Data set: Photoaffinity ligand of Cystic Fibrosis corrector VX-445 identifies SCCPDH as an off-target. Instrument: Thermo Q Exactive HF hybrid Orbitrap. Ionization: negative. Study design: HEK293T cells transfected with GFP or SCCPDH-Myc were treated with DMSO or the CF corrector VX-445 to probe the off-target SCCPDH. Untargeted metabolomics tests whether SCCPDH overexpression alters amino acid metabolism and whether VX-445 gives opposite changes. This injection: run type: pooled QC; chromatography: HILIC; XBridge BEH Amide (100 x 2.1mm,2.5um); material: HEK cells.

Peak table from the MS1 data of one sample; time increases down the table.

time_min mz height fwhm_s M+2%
7.75 135.029 1.1e5 19 -
7.75 109.040 5.1e4 16 -
7.76 314.097 1.5e5 3 -
7.76 103.059 5.0e4 2 -
7.76 164.038 4.1e4 5 -
7.76 112.985 2.2e5 7 -
7.76 182.986 5.5e4 6 -
7.76 346.034 5.1e4 4 -
7.76 491.096 3.5e4 3 -
7.77 488.163 1.0e5 4 -
7.79 202.997 6.7e4 9 -
7.79 359.045 4.5e4 8 -
7.79 211.006 3.2e4 7 -
7.79 399.009 3.1e4 10 -
7.80 168.027 7.4e4 10 -
7.80 331.046 5.4e4 7 -
7.80 184.970 4.8e4 6 -
7.80 484.117 4.8e4 5 -
7.80 367.003 3.8e4 10 -
7.80 188.981 3.4e4 9 -
7.80 93.009 3.2e4 12 -
7.80 104.035 2.1e5 1 -
7.80 118.050 1.3e5 3 -
7.80 170.991 1.1e5 10 -
7.80 147.042 1.0e5 5 -
7.80 266.005 9.7e4 9 -
7.80 316.044 6.2e4 6 -
7.80 165.960 5.2e4 6 -
7.80 243.977 3.5e4 7 -
7.81 452.171 4.7e4 5 -
7.81 506.098 3.5e4 7 -
7.81 276.992 3.3e4 9 -
7.81 227.960 5.5e4 6 -
7.81 145.611 4.6e4 5 -
7.81 317.006 4.5e4 9 -
7.81 146.482 4.2e4 5 -
7.81 516.053 3.6e4 6 -
7.82 346.011 1.8e5 6 -
7.82 191.019 1.4e5 8 -
7.82 369.000 8.1e4 8 -
7.82 232.932 3.5e4 6 -
7.82 390.871 3.3e4 9 -
7.82 351.014 3.2e4 4 -
7.82 293.099 1.4e5 5 -
7.82 347.019 1.2e5 7 -
7.82 201.981 1.1e5 7 -
7.82 246.971 7.0e4 4 -
7.82 515.046 5.7e4 6 -
7.82 129.019 5.4e4 6 -
7.82 247.970 3.3e4 7 -
7.83 187.941 7.9e4 16 -
7.83 420.199 5.6e4 5 -
7.83 244.023 5.6e4 6 -
7.83 214.033 4.9e4 10 -
7.83 115.003 4.9e4 15 -
7.83 285.001 4.5e4 9 -
7.83 235.004 4.0e4 10 -
7.83 78.959 1.4e5 13 -
7.83 146.013 6.2e4 4 -
7.83 185.006 4.8e4 9 -
7.83 267.010 4.1e4 9 -
7.83 171.006 3.3e4 8 -
7.84 286.974 1.3e5 9 -
7.84 371.000 4.8e4 7 -
7.84 130.039 3.6e4 4 -
7.84 344.980 3.6e4 7 -
7.84 349.020 7.5e4 5 -
7.84 74.025 5.8e4 7 -
7.84 338.026 5.3e4 9 -
7.84 220.988 3.7e4 3 -
7.84 435.041 3.7e4 6 -
7.85 343.995 4.3e4 6 -
7.85 252.994 4.0e4 7 -
7.86 268.916 6.8e4 7 -
7.86 152.996 3.2e4 12 -
7.87 414.079 8.7e4 4 -
7.88 344.969 1.3e5 4 -
7.89 112.985 2.3e5 1 -
7.92 96.970 1.5e5 9 -
7.93 115.920 1.4e5 2 -
7.93 403.149 5.8e4 4 -
7.93 963.488 3.1e4 6 -
7.95 113.035 4.0e4 6 -
7.95 217.083 3.7e4 5 -
7.97 99.926 1.1e5 17 -
7.97 102.056 9.5e4 3 -
7.97 173.926 4.9e4 16 -
7.97 370.089 4.8e4 6 -
7.97 213.017 3.1e4 7 -
8.00 195.008 7.8e4 6 -
8.00 132.867 3.5e4 17 -
8.01 171.946 4.0e4 14 -
8.02 106.041 6.0e4 3 -
8.06 115.920 2.0e5 6 -
8.06 118.923 4.2e4 18 -
8.10 383.115 6.5e4 6 -
8.11 133.014 1.1e5 5 -
8.11 146.965 5.4e4 9 -
8.12 131.082 1.3e5 6 -
8.12 174.088 1.0e5 5 -
8.13 115.920 1.9e5 4 -
8.18 238.994 6.2e4 4 -
8.18 365.003 3.2e4 4 -
8.19 282.036 3.1e4 3 -
8.19 343.020 1.4e5 4 -
8.19 138.984 1.1e5 3 -
8.19 386.062 7.1e4 3 -
8.20 500.073 4.8e4 3 -
8.21 270.932 1.3e5 9 -
8.22 521.133 2.2e5 5 6
8.22 138.984 1.3e5 1 -
8.23 480.087 3.4e4 7 -
8.24 90.010 7.3e4 108 -
8.24 479.094 1.3e5 7 -
8.24 920.246 4.6e4 4 -
8.25 325.991 5.8e4 6 -
8.25 686.143 4.2e4 8 -
8.27 304.759 5.3e4 3 -
8.27 307.403 4.9e4 3 -
8.27 636.147 4.7e4 5 -
8.27 334.997 3.7e4 14 -
8.27 354.993 3.3e4 3 -
8.28 187.941 1.0e5 14 -
8.28 76.522 7.3e4 6 -
8.28 447.006 6.6e4 5 46
8.28 194.988 3.5e4 10 -
8.28 669.081 3.4e4 3 -
8.28 390.871 3.2e4 12 -
8.29 76.520 1.4e5 7 -
8.29 404.054 9.2e4 7 -
8.29 666.073 7.1e4 3 -
8.29 635.144 1.4e5 7 -
8.29 235.004 5.3e4 12 -
8.29 476.075 5.3e4 4 -
8.29 232.931 4.4e4 9 -
8.29 474.059 3.3e4 5 -
8.30 351.009 3.7e4 7 -
8.30 254.078 3.3e4 7 -
8.30 78.959 2.3e5 3 -
8.30 359.996 6.4e4 5 64
8.30 252.994 5.8e4 10 -
8.30 94.995 5.8e4 12 -
8.30 285.001 5.3e4 11 -
8.30 349.013 4.5e4 13 -
8.30 381.019 4.2e4 13 -
8.30 399.010 3.8e4 15 -
8.30 431.016 3.2e4 13 -
8.30 481.013 3.1e4 9 -
8.31 351.070 1.4e5 4 -
8.31 118.050 8.0e4 9 -
8.31 168.981 6.1e4 7 -
8.31 700.158 5.9e4 4 -
8.31 166.975 5.2e4 4 -
8.31 667.080 4.8e4 6 -
8.31 220.988 4.3e4 13 -
8.31 273.092 3.6e4 6 -
8.31 330.055 3.3e4 5 -
8.31 167.997 1.6e5 4 -
8.31 288.066 7.7e4 6 -
8.31 125.024 7.7e4 5 -
8.31 146.938 4.8e4 42 -
8.31 299.016 4.3e4 10 -
8.31 367.003 4.1e4 14 -
8.31 196.894 4.1e4 6 -
8.31 427.004 3.7e4 3 -
8.31 118.926 3.7e4 4 -
8.31 146.923 3.4e4 14 -
8.31 94.005 3.3e4 22 -
8.31 463.023 3.1e4 12 -
8.31 116.025 3.1e4 126 -
8.32 175.072 1.1e5 4 -
8.32 115.003 7.1e4 16 -
8.32 675.123 6.3e4 4 -
8.32 329.062 6.2e4 4 -
8.32 273.979 5.7e4 5 -
8.32 114.055 5.2e4 1 -
8.32 317.006 4.8e4 14 -
8.32 145.061 4.1e4 4 -
8.32 412.031 3.5e4 6 -
8.32 240.051 3.5e4 5 -
8.32 302.052 1.5e5 6 -
8.32 87.009 1.5e5 5 -
8.32 249.055 9.2e4 4 -
8.32 168.990 8.5e4 5 -
8.32 572.258 8.3e4 4 -
8.32 153.000 8.0e4 8 -
8.32 374.114 5.2e4 4 -
8.32 99.009 4.7e4 3 -
8.32 652.213 4.0e4 3 -
8.33 277.033 1.1e5 4 -
8.33 114.933 7.5e4 5 -
8.33 267.010 6.0e4 11 -
8.33 146.987 3.2e4 13 -
8.33 238.994 3.1e4 8 -
8.33 424.032 1.2e5 4 -
8.33 367.105 7.0e4 5 -
8.33 110.984 4.5e4 4 -
8.33 302.991 3.9e4 8 -
8.33 291.049 3.9e4 4 -
8.33 185.006 3.5e4 12 -
8.33 141.019 3.4e4 6 -
8.33 401.006 3.2e4 5 -
8.33 101.024 3.1e4 8 -
8.33 249.019 3.1e4 9 -
8.34 134.046 6.7e4 6 -
8.34 102.056 6.7e4 6 -
8.34 321.066 6.5e4 6 -
8.34 195.051 5.9e4 7 -
8.34 201.135 4.8e4 6 -
8.34 86.515 4.7e4 4 -
8.34 247.094 4.3e4 3 -
8.34 383.015 3.7e4 10 -
8.34 697.105 3.6e4 3 -
8.34 418.183 2.0e5 4 -
8.34 185.056 8.4e4 4 -
8.34 277.973 4.9e4 5 -
8.34 96.960 4.6e4 2 -
8.34 261.003 4.2e4 6 -
8.34 449.106 3.3e4 2 -
8.35 229.083 1.1e5 4 -
8.35 135.029 1.1e5 10 -
8.35 308.099 7.3e4 6 -
8.35 715.103 7.1e4 3 -
8.35 518.070 5.5e4 4 -
8.35 311.000 3.8e4 8 -
8.35 188.981 3.4e4 10 -
8.35 466.015 3.3e4 5 -
8.35 536.096 3.2e4 3 -
8.36 414.044 2.0e5 5 -
8.36 293.082 1.5e5 4 -
8.36 117.928 1.4e5 7 -
8.36 114.055 8.4e4 4 -
8.36 482.031 3.7e4 5 -
8.36 550.131 3.3e4 4 -
8.36 132.029 1.9e5 1 -
8.36 693.120 1.5e5 4 -
8.36 193.035 7.0e4 6 -
8.36 444.033 6.9e4 4 -
8.36 216.099 4.2e4 4 -
8.37 233.078 1.3e5 4 -
8.37 134.046 6.2e4 9 -
8.37 216.853 4.7e4 3 -
8.37 334.000 3.2e4 5 -
8.38 242.052 6.7e4 7 -
8.38 409.067 3.6e4 4 -
8.39 529.122 4.6e4 5 -
8.39 225.019 4.5e4 5 -
8.40 670.093 6.6e4 4 -
8.40 117.928 5.3e4 8 -
8.41 387.115 4.2e4 11 -
8.42 422.954 6.1e4 5 -
8.43 506.095 3.2e4 6 -
8.43 647.066 3.2e4 4 -
8.44 88.040 1.0e5 8 -
8.44 391.017 3.6e4 7 -
8.45 115.920 9.0e4 2 -
8.46 236.023 1.1e5 7 -
8.46 122.985 3.1e4 10 -
8.47 115.920 9.3e4 3 -
8.50 229.067 3.6e4 12 -
8.52 138.984 8.4e4 21 -
8.53 421.006 1.4e5 3 -
8.54 595.950 3.2e4 4 -
8.54 444.033 6.4e4 9 -
8.54 791.904 3.8e4 6 -
8.56 475.990 1.2e5 9 -
8.56 280.036 9.8e4 9 -
8.56 96.965 4.7e4 4 -
8.56 294.872 3.3e4 11 -
8.56 444.820 4.4e4 11 -
8.57 378.013 4.9e4 8 -
8.57 80.963 3.5e4 2 -
8.57 608.838 7.1e4 8 -
8.58 573.967 1.1e5 8 -
8.58 671.945 5.5e4 7 -
8.58 80.963 4.2e4 5 -
8.58 769.922 3.9e4 5 -
8.60 116.928 1.9e5 1 -
8.60 133.013 1.8e5 1 -
8.60 586.855 7.5e4 6 -
8.60 164.956 5.6e4 37 -
8.60 158.925 2.3e5 7 -
8.60 178.884 2.2e5 10 -
8.60 512.824 3.1e4 5 -
8.61 488.878 2.1e5 6 -
8.61 197.895 7.7e4 12 -
8.61 684.832 3.3e4 4 -
8.61 356.999 4.0e4 8 -
8.61 804.792 3.7e4 5 -
8.62 133.013 1.9e5 2 -
8.62 510.860 1.4e5 10 -
8.62 128.035 1.3e5 2 -
8.62 320.062 7.1e4 14 -
8.62 706.815 4.5e4 7 -
8.63 132.029 8.1e4 2 -
8.63 259.022 6.9e4 5 -
8.63 116.928 2.1e5 1 -
8.63 630.820 3.9e4 13 -
8.64 314.906 1.9e5 14 -
8.66 112.985 1.8e5 3 -
8.66 134.046 7.0e4 24 -
8.67 128.035 1.1e5 14 -
8.67 445.017 1.0e5 6 -
8.68 132.029 7.3e4 18 -
8.68 216.928 1.1e5 19 -
8.68 106.041 6.7e4 1 -
8.69 198.917 3.4e4 18 -
8.70 532.843 4.9e4 12 -
8.72 411.022 9.1e4 6 -
8.72 313.045 1.9e5 6 -
8.72 434.865 4.2e4 9 -
8.73 112.985 2.0e5 5 -
8.74 152.002 3.7e4 5 -
8.75 275.089 6.7e4 5 -
8.77 211.001 5.3e4 9 -
8.78 326.989 7.3e4 7 -
8.81 112.985 2.1e5 3 -
8.81 219.062 5.8e4 5 -
8.82 106.041 6.5e4 1 -
8.84 115.920 9.7e4 8 -
8.84 343.915 5.0e4 6 -
8.84 318.077 3.1e4 5 -
8.85 289.982 7.5e4 5 -
8.85 144.923 9.1e4 40 -
8.86 101.933 3.2e4 32 -
8.87 246.073 6.8e4 6 -
8.87 112.985 2.2e5 20 -
8.91 115.920 1.1e5 9 -
8.91 134.894 4.4e4 27 -
8.91 426.012 4.8e4 5 -
8.92 321.131 1.0e5 5 -
8.92 419.108 3.2e4 5 -
8.93 253.050 3.5e4 5 -
8.95 273.038 6.9e4 13 -
8.96 174.040 5.4e4 13 -
8.98 134.047 6.2e4 40 -
8.99 398.026 8.0e4 7 -
9.02 115.920 9.0e4 11 -
9.05 405.092 1.9e5 5 -
9.05 90.010 5.9e4 22 -
9.07 100.933 2.2e5 2 -
9.08 104.025 4.5e4 138 -
9.10 252.039 5.7e4 9 -
9.11 93.046 3.5e4 8 -
9.12 100.933 1.9e5 11 -
9.13 210.028 9.0e4 9 -
9.13 271.082 3.2e4 6 -
9.13 131.082 2.2e5 6 -
9.14 90.010 6.5e4 22 -
9.15 467.035 3.4e4 7 -
9.16 112.985 2.1e5 5 -
9.17 247.057 1.9e5 6 -
9.17 229.046 6.4e4 5 -
9.19 450.173 7.1e4 5 -
9.19 280.104 3.5e4 6 -
9.20 231.027 6.4e4 6 -
9.22 115.920 7.5e4 4 -
9.24 112.985 2.1e5 2 -
9.24 420.022 5.8e4 7 -
9.26 241.012 1.4e5 5 -
9.27 460.028 6.3e4 7 -
9.27 338.989 3.3e4 6 -
9.28 115.920 6.1e4 4 -
9.30 422.088 1.1e5 6 -
9.34 357.000 9.8e4 27 -
9.34 100.933 1.9e5 11 -
9.34 117.928 5.3e4 69 -
9.35 336.888 4.1e4 9 -
9.35 135.029 3.8e4 7 -
9.36 112.985 2.3e5 6 -
9.36 115.003 3.7e4 10 -
9.36 213.085 3.9e4 6 -
9.39 225.099 4.9e4 5 -
9.40 171.006 1.4e5 5 -
9.40 392.014 3.3e4 5 -
9.41 112.985 2.2e5 4 -
9.44 131.082 6.3e4 7 -
9.44 371.015 5.5e4 6 -
9.46 112.985 2.1e5 1 -
9.47 90.010 6.5e4 7 -
9.47 260.026 3.4e4 25 -
9.48 334.126 3.5e4 6 -
9.49 187.941 3.9e4 78 -
9.52 92.996 4.9e4 58 -
9.52 258.039 2.3e5 5 -
9.53 112.985 2.1e5 4 -
9.53 100.933 1.6e5 4 -
9.54 115.920 7.0e4 23 -
9.58 106.041 9.5e4 1 -
9.59 100.933 1.6e5 15 -
9.59 549.168 4.7e4 5 -
9.62 784.152 4.0e4 6 -
9.64 348.001 1.7e5 5 -
9.65 387.010 3.3e4 16 -
9.66 289.033 1.5e5 11 -
9.68 115.920 6.6e4 21 -
9.71 134.047 6.5e4 8 -
9.71 95.025 3.7e4 104 -
9.72 91.030 3.2e4 4 -
9.75 133.014 1.4e5 6 -
